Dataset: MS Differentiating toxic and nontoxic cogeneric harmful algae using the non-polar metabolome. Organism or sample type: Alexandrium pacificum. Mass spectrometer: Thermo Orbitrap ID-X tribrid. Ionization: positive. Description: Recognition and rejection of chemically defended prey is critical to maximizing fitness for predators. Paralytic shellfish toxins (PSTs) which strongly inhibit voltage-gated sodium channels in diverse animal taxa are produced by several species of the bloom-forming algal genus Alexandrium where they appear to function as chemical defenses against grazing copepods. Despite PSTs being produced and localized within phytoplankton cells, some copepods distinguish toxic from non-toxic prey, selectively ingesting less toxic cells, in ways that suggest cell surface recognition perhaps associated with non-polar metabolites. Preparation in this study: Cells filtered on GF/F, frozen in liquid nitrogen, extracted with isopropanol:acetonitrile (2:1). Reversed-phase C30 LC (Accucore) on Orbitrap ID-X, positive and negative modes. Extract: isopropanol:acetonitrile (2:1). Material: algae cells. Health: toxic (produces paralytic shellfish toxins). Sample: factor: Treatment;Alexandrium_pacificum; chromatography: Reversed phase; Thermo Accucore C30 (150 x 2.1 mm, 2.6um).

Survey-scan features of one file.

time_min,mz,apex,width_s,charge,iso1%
2.94,957.555,2.2e6,3,1,64
2.94,958.698,1.6e6,6,1,68
2.94,728.589,1.3e6,3,1,40
2.94,772.573,1.2e6,3,1,50
2.94,875.636,5.5e5,3,1,47
2.94,596.489,5.1e5,7,1,39
2.95,722.536,1.1e6,7,1,50
2.95,759.661,9.0e5,5,1,45
2.95,437.435,6.7e5,5,1,33
2.95,482.493,6.0e5,4,-,-
2.95,825.584,5.6e5,4,1,53
2.95,561.451,5.5e5,6,1,38
2.95,454.462,5.1e5,4,-,-
2.96,796.615,3.2e6,3,1,46
2.96,871.620,1.5e6,3,1,73
2.96,391.366,1.0e6,3,1,28
2.96,414.442,8.9e5,4,-,-
2.96,699.460,7.7e5,6,1,52
2.96,413.421,7.0e5,3,-,-
2.97,846.609,2.9e6,3,1,50
2.97,767.486,1.0e6,4,1,65
2.97,684.562,1.0e6,3,1,43
2.97,624.520,6.8e5,5,1,50
2.97,601.444,6.3e5,5,-,-
2.97,890.672,5.2e5,4,1,37
2.98,793.487,3.0e6,3,1,42
2.99,790.562,1.6e6,6,1,60
2.99,594.582,5.8e5,4,1,36
3.00,762.531,4.3e6,6,1,60
3.00,770.557,2.9e6,3,1,51
3.00,706.719,8.8e5,4,1,52
3.00,419.316,6.6e5,10,-,-
3.00,882.609,6.3e5,3,-,-
3.00,677.478,5.7e5,8,-,-
3.01,1607.028,1.8e6,3,1,105
3.01,1611.984,1.2e6,3,1,99
3.01,771.588,9.3e5,3,1,70
3.01,829.584,7.7e5,3,-,-
3.01,640.536,7.0e5,3,-,-
3.01,899.584,6.9e5,6,-,-
3.01,652.515,6.2e5,4,1,31
3.01,577.446,5.9e5,4,-,-
3.02,801.553,3.2e6,3,1,56
3.02,746.536,2.8e6,4,1,59
3.02,774.567,1.2e6,3,1,69
3.02,1007.570,1.1e6,5,1,68
3.02,621.472,9.1e5,4,1,42
3.02,633.451,7.8e5,4,1,62
3.03,662.499,2.2e6,10,1,44
3.03,690.531,1.2e6,9,1,39
3.03,736.573,1.1e6,4,1,49
3.03,770.614,1.1e6,3,1,41
3.03,828.599,1.5e6,4,1,66
3.03,824.531,9.1e5,3,1,35
3.04,744.520,1.4e6,6,1,55
3.04,772.551,1.3e6,4,1,47
3.04,173.448,7.9e5,9,-,-
3.04,756.493,7.7e5,4,1,64
3.04,727.493,6.1e5,4,-,-
3.04,596.510,5.4e5,3,-,-
3.05,610.525,5.4e5,3,-,-
3.06,978.615,3.9e6,4,1,49
3.06,802.583,2.4e6,4,1,44
3.06,639.483,1.1e6,4,1,41
3.06,367.336,9.7e5,3,-,-
3.06,589.446,7.0e5,6,1,59
3.06,983.570,6.5e5,4,-,-
3.07,742.583,1.2e6,4,1,47
3.07,338.342,1.2e6,11,1,27
3.07,621.472,6.7e5,3,-,-
3.08,710.557,1.1e6,4,1,53
3.08,909.679,8.5e5,4,1,67
3.08,687.481,7.2e5,3,1,31
3.08,749.475,5.6e5,7,1,57
3.09,682.525,1.5e6,7,1,36
3.09,793.486,1.5e6,3,1,43
3.09,651.460,1.1e6,4,1,45
3.09,1066.652,1.1e6,3,1,42
3.09,751.491,1.0e6,6,1,64
3.09,752.604,7.7e5,4,1,45
3.09,766.619,5.4e5,4,1,39
3.09,424.342,5.2e5,3,-,-
3.10,724.534,3.0e6,3,1,44
3.10,646.504,1.4e6,8,1,41
3.10,758.557,1.3e6,5,1,41
3.10,868.570,1.2e6,3,1,70
3.10,667.455,1.1e6,7,1,40
3.10,674.535,7.2e5,6,-,-
3.10,882.667,5.7e5,5,-,-
3.10,768.599,5.5e5,8,1,59
3.11,708.562,3.4e6,4,1,36
3.11,784.513,1.4e6,4,1,51
3.11,713.518,8.8e5,4,1,51
3.11,822.609,7.1e5,3,1,53
3.11,649.444,6.7e5,5,1,42
3.11,883.670,5.5e5,4,-,-
3.12,526.462,1.4e6,4,1,27
3.12,627.462,7.7e5,5,1,43
3.12,760.573,7.2e5,4,1,75
3.12,887.490,6.4e5,3,1,52
3.13,1611.059,2.9e6,3,1,123
3.13,1616.015,1.7e6,3,1,115
3.13,635.467,1.4e6,3,1,40
3.13,840.543,9.6e5,4,1,52
3.13,622.423,7.9e5,2,1,48
3.13,672.520,6.6e5,8,1,55
3.13,333.242,6.2e5,3,-,-
3.13,688.494,6.1e5,4,-,-
3.13,884.625,5.8e5,4,1,52
3.14,670.468,2.5e6,4,1,54
3.14,1439.022,1.9e6,3,1,122
3.14,698.499,1.2e6,4,1,44
3.14,620.489,7.9e5,7,-,-
3.14,642.472,7.7e5,6,-,-
3.14,582.546,7.4e5,8,-,-
3.14,774.567,7.0e5,9,-,-
3.14,877.660,6.1e5,6,1,28
3.14,644.488,5.6e5,5,-,-
3.14,636.484,5.3e5,5,1,37
3.14,826.546,1.5e6,3,1,46
3.14,740.546,1.0e6,4,1,68
3.14,841.579,9.1e5,7,-,-
3.14,696.520,7.0e5,4,1,55
3.14,958.571,6.8e5,3,1,57
3.14,754.562,6.8e5,3,1,49
3.14,701.475,6.2e5,3,-,-
3.14,692.489,5.4e5,3,-,-
3.15,610.447,2.7e6,4,1,45
3.15,760.513,9.3e5,3,1,50
3.15,832.594,8.9e5,6,1,56
3.15,714.531,6.1e5,6,-,-
3.15,634.504,5.8e5,4,1,37
3.15,1028.631,5.6e5,4,1,53
3.15,930.646,5.5e5,10,1,70
3.15,831.618,5.2e5,8,1,28
3.16,730.583,1.6e6,3,1,44
3.16,605.420,1.6e6,4,1,39
3.16,876.656,1.3e6,4,-,-
3.16,587.410,1.2e6,4,1,40
3.17,722.557,2.5e6,4,1,50
3.17,616.515,1.3e6,3,1,43
3.17,843.502,1.2e6,4,1,44
3.17,598.447,9.7e5,4,1,43
3.17,331.227,8.4e5,4,1,20
3.17,649.458,7.8e5,3,1,34
3.17,566.499,5.5e5,4,1,28
3.18,787.464,1.3e6,4,1,43
3.18,870.588,1.1e6,7,1,75
3.18,906.538,1.1e6,4,1,59
3.18,1231.815,5.8e5,4,1,108
3.18,674.536,5.7e5,5,-,-
3.18,810.540,5.5e5,3,1,52
3.19,664.536,2.6e6,4,1,37
3.19,812.604,1.4e6,6,1,48
3.19,797.555,7.9e5,3,1,42
3.19,830.614,7.2e5,6,-,-
3.19,828.598,6.3e5,3,1,49
3.19,976.664,5.3e5,6,1,71
3.20,818.578,1.6e6,3,1,61
3.20,624.483,9.6e5,4,1,35
3.20,638.499,9.5e5,4,1,37
3.20,478.389,9.2e5,10,1,35
3.20,652.515,8.4e5,4,1,47
3.20,954.615,7.8e5,4,1,54
3.20,670.504,5.8e5,6,1,44
3.21,814.583,1.1e6,4,1,56
3.21,738.515,5.6e5,4,1,52
3.22,1021.592,1.7e6,4,1,49
3.23,728.567,2.2e6,4,1,31
3.23,914.431,5.1e5,4,-,-
3.24,1744.199,1.5e6,3,1,151
3.24,856.558,7.8e5,4,1,58
3.24,956.478,6.6e5,3,1,44
3.25,886.399,9.9e5,3,1,59
3.25,970.494,6.3e5,4,1,58
3.25,788.604,2.0e6,4,1,51
3.25,904.599,1.1e6,4,1,47
3.25,838.619,6.4e5,4,-,-
3.26,784.557,7.5e5,5,1,62
3.26,839.623,5.7e5,3,-,-
3.26,437.363,5.4e5,3,-,-
3.27,297.279,5.7e5,4,-,-
3.28,674.520,1.9e6,4,1,44
3.28,810.528,1.3e6,3,1,43
3.28,858.540,9.3e5,4,1,72
3.28,1644.168,6.2e5,3,1,147
3.28,1525.037,6.0e5,3,1,113
3.28,1595.100,5.9e5,3,-,-
3.29,368.389,4.5e6,3,1,32
3.29,1425.006,3.1e6,3,1,89
3.29,1544.137,1.3e6,3,1,102
3.29,173.448,8.8e5,7,-,-
3.29,868.672,8.5e5,4,1,62
3.29,710.497,7.2e5,4,1,36
3.30,698.499,4.4e6,4,1,61
3.30,612.462,2.1e6,3,1,42
3.30,620.510,1.9e6,4,1,39
3.30,746.557,1.7e6,4,1,50
3.30,884.672,1.1e6,4,1,78
3.30,1400.983,9.2e5,3,1,100
3.30,808.524,8.6e5,4,1,51
3.30,712.572,7.9e5,5,-,-
3.31,607.436,2.7e6,3,1,32
3.31,845.518,2.3e6,5,1,60
3.31,754.562,2.3e6,4,1,53
3.31,589.425,1.5e6,4,1,39
3.31,465.514,1.4e6,6,1,32
3.31,716.546,1.0e6,4,1,43
3.31,653.441,9.7e5,4,1,60
3.31,726.531,7.9e5,4,1,42
3.31,798.528,5.7e5,3,-,-
3.32,716.567,3.0e6,4,1,42
3.32,333.242,9.2e5,4,-,-
3.32,600.462,7.3e5,4,1,45
3.32,173.449,6.3e5,4,-,-
3.32,645.392,5.8e5,3,1,67
3.33,1235.846,1.1e6,3,1,87
3.33,737.516,9.0e5,2,1,38
3.33,574.447,8.1e5,4,1,37
3.33,762.531,8.1e5,4,1,58
3.33,636.462,7.1e5,4,1,46
3.34,736.513,2.5e6,4,1,38
3.34,740.531,1.3e6,4,1,50
3.34,366.373,9.2e5,4,-,-
3.34,804.598,7.9e5,4,1,54
3.34,547.472,6.7e5,4,-,-
3.34,719.486,5.6e5,4,-,-
3.34,823.568,5.5e5,4,1,45
3.34,636.520,5.5e5,4,-,-
3.35,640.515,2.1e6,5,1,38
3.35,534.452,1.5e6,4,1,27
3.36,816.562,2.5e6,4,1,58
3.36,492.405,2.4e6,7,1,32
3.36,668.546,1.6e6,4,1,40
3.36,645.470,1.4e6,4,1,46
3.36,436.342,8.9e5,5,1,28
3.36,548.467,7.7e5,6,-,-
3.36,821.518,7.6e5,4,1,53
3.37,447.347,2.4e6,10,1,30
3.37,824.646,1.5e6,4,1,53
3.37,754.619,9.5e5,4,1,44
3.37,469.329,6.3e5,9,1,38
3.37,584.489,5.7e5,4,1,41
3.37,712.572,1.2e6,5,1,50
3.37,684.541,8.1e5,7,1,44
3.38,590.445,2.6e6,4,1,37
3.38,768.635,9.9e5,3,1,34
3.38,700.572,5.8e5,3,1,38
3.39,874.619,4.4e6,3,1,60
3.39,806.541,3.2e6,4,1,46
3.39,652.551,8.1e5,8,-,-
3.39,885.656,6.9e5,4,1,36
3.40,419.397,2.7e6,4,1,30
3.40,865.579,2.5e6,4,-,-
3.40,589.483,7.3e5,8,1,41
3.40,173.449,5.3e5,3,-,-
3.40,419.352,5.3e5,4,-,-
3.40,886.619,5.1e5,2,-,-
3.41,442.473,3.0e6,5,1,27
3.41,815.805,1.8e6,3,1,54
3.41,470.504,1.7e6,4,1,28
3.41,787.693,9.9e5,6,1,52
3.41,865.737,6.8e5,4,1,66
3.41,1212.213,6.3e5,3,-,-
3.41,835.641,5.7e5,3,1,57
3.42,843.755,2.2e6,6,1,59
3.42,441.453,1.6e6,5,1,38
3.42,859.539,1.2e6,4,1,57
3.42,880.928,1.1e6,4,1,66
3.42,629.475,8.0e5,6,1,49
3.42,624.520,7.7e5,7,1,42
3.42,698.536,6.3e5,6,1,40
3.42,633.487,5.3e5,5,1,37
3.42,726.567,5.2e5,6,1,48
3.42,863.599,5.2e5,5,1,48
3.43,616.461,1.8e6,5,1,42
3.43,576.483,8.5e5,4,1,36
3.44,762.565,7.2e5,3,1,45
3.44,748.572,6.5e5,6,1,45
3.45,628.551,1.7e6,4,1,32
3.45,1256.736,8.3e5,4,1,61
3.45,600.520,6.7e5,7,1,36
3.45,954.703,6.1e5,5,1,63
3.47,774.588,3.6e6,4,1,52
3.47,780.620,1.9e6,4,1,43
3.47,631.433,1.9e6,3,1,40
3.47,603.460,1.1e6,4,1,50
3.47,547.472,8.4e5,6,1,39
3.47,871.533,8.3e5,3,1,50
3.48,853.579,3.6e6,4,-,-
3.48,866.578,3.4e6,4,1,64
3.48,824.604,2.2e6,3,1,47
3.48,668.583,1.1e6,5,1,46
3.48,698.557,9.4e5,4,1,56
3.48,760.573,8.1e5,4,1,46
3.48,938.708,8.0e5,5,-,-
3.48,564.470,6.1e5,2,-,-
3.48,682.598,5.7e5,6,1,55
3.48,654.509,3.8e6,4,1,48
3.48,899.672,3.7e6,3,1,59
3.48,581.478,2.5e6,4,1,50
3.48,837.584,2.0e6,5,1,58
3.48,605.477,1.5e6,7,1,37
3.48,744.520,1.4e6,4,1,58
3.48,609.451,1.2e6,4,1,44
3.48,1416.969,5.2e5,3,1,78
3.49,690.530,4.6e6,4,1,46
3.49,626.535,4.4e6,6,1,39
3.49,598.504,3.5e6,4,1,43
3.49,638.478,2.7e6,4,1,42
3.49,655.433,1.5e6,4,1,50
3.49,563.467,1.4e6,3,1,33
3.49,633.451,1.1e6,4,1,55
3.49,1568.042,7.0e5,4,1,100
3.49,648.520,6.5e5,4,1,37
3.50,718.562,2.2e6,6,1,52
3.50,1585.068,1.9e6,4,1,98
3.50,1551.015,1.5e6,3,1,87
3.50,1585.569,5.9e5,2,1,69
3.51,572.467,2.0e6,4,1,36
3.51,798.588,1.5e6,13,1,53
3.51,812.556,1.3e6,4,1,47
3.52,766.547,3.3e6,3,1,38
3.52,789.479,2.5e6,6,1,41
3.52,716.546,1.8e6,4,1,30
3.52,812.604,1.6e6,6,1,65
3.52,835.568,1.5e6,6,1,52
3.52,674.535,1.3e6,5,1,48
3.52,672.520,8.5e5,4,-,-
3.52,858.645,8.4e5,6,1,60
3.52,646.505,7.5e5,5,1,41
3.52,600.499,6.8e5,4,-,-
3.52,313.274,5.9e5,12,-,-
3.53,792.562,1.6e6,4,1,44
3.53,702.567,9.7e5,3,-,-
3.53,811.462,5.8e5,6,-,-
3.53,939.712,5.7e5,6,-,-
3.53,744.578,5.7e5,4,1,70
3.53,879.594,5.2e5,3,-,-
3.53,724.513,5.2e5,4,-,-
3.54,622.504,3.9e6,4,1,45
3.54,930.615,1.1e6,4,1,62
3.54,667.562,7.3e5,3,-,-
3.54,624.481,5.6e5,3,-,-
3.56,810.541,3.9e6,5,1,45
3.57,736.594,1.4e6,4,1,57
3.57,843.581,7.2e5,3,-,-
3.57,1099.639,6.2e5,4,1,96
3.58,762.528,2.5e6,4,1,31
3.58,644.487,9.4e5,5,-,-
3.58,842.578,8.2e5,3,-,-
3.58,1675.240,7.0e5,3,-,-
3.59,173.449,1.4e6,6,-,-
3.59,808.049,1.3e6,3,-,-
3.59,821.270,1.3e6,3,-,-
3.59,614.478,9.7e5,3,-,-
3.59,809.039,7.1e5,3,-,-
3.59,822.285,6.4e5,3,-,-
3.59,173.448,1.8e6,4,-,-
3.59,750.528,1.2e6,4,1,44
3.59,956.630,8.2e5,4,1,65
3.59,686.557,5.6e5,5,-,-
3.60,900.560,2.4e6,5,1,67
3.61,609.451,9.5e5,4,-,-
3.61,788.545,5.4e5,4,-,-
3.61,673.523,5.2e5,9,-,-
3.62,654.509,2.8e6,3,1,37
3.62,631.433,2.7e6,4,1,40
3.62,889.576,2.3e6,6,1,48
3.62,700.551,1.1e6,7,-,-
3.62,849.583,8.1e5,8,1,66
3.62,655.493,7.9e5,3,-,-
3.62,701.555,7.7e5,5,-,-
3.62,335.258,5.2e5,3,-,-
3.63,747.502,1.9e6,4,1,53
3.63,632.528,1.4e6,4,-,-
3.63,954.702,5.7e5,3,-,-
3.63,912.652,5.4e5,4,1,70
3.63,750.546,5.1e5,2,-,-
3.64,576.466,3.6e6,4,1,30
3.64,604.461,2.0e6,4,1,46
3.64,758.614,1.4e6,4,1,41
3.64,748.549,1.2e6,3,-,-
3.64,1495.085,1.1e6,3,1,99
3.65,618.513,2.2e6,4,1,34
3.65,553.390,1.2e6,4,1,50
3.65,654.567,5.6e5,8,-,-
3.66,966.682,4.1e6,4,1,65
3.66,698.499,1.6e6,4,1,51
3.66,726.531,1.0e6,4,-,-
3.66,726.567,5.3e5,4,1,41
3.67,635.467,1.3e6,4,1,46
3.67,1203.844,1.1e6,3,1,85
3.67,1291.908,6.1e5,3,1,70
3.68,648.523,2.3e6,3,1,28
3.68,786.625,1.0e6,4,1,55
3.68,940.687,1.0e6,7,1,71
3.68,547.403,9.8e5,4,1,27
3.68,768.578,9.2e5,4,1,52
3.68,740.604,6.7e5,6,1,43
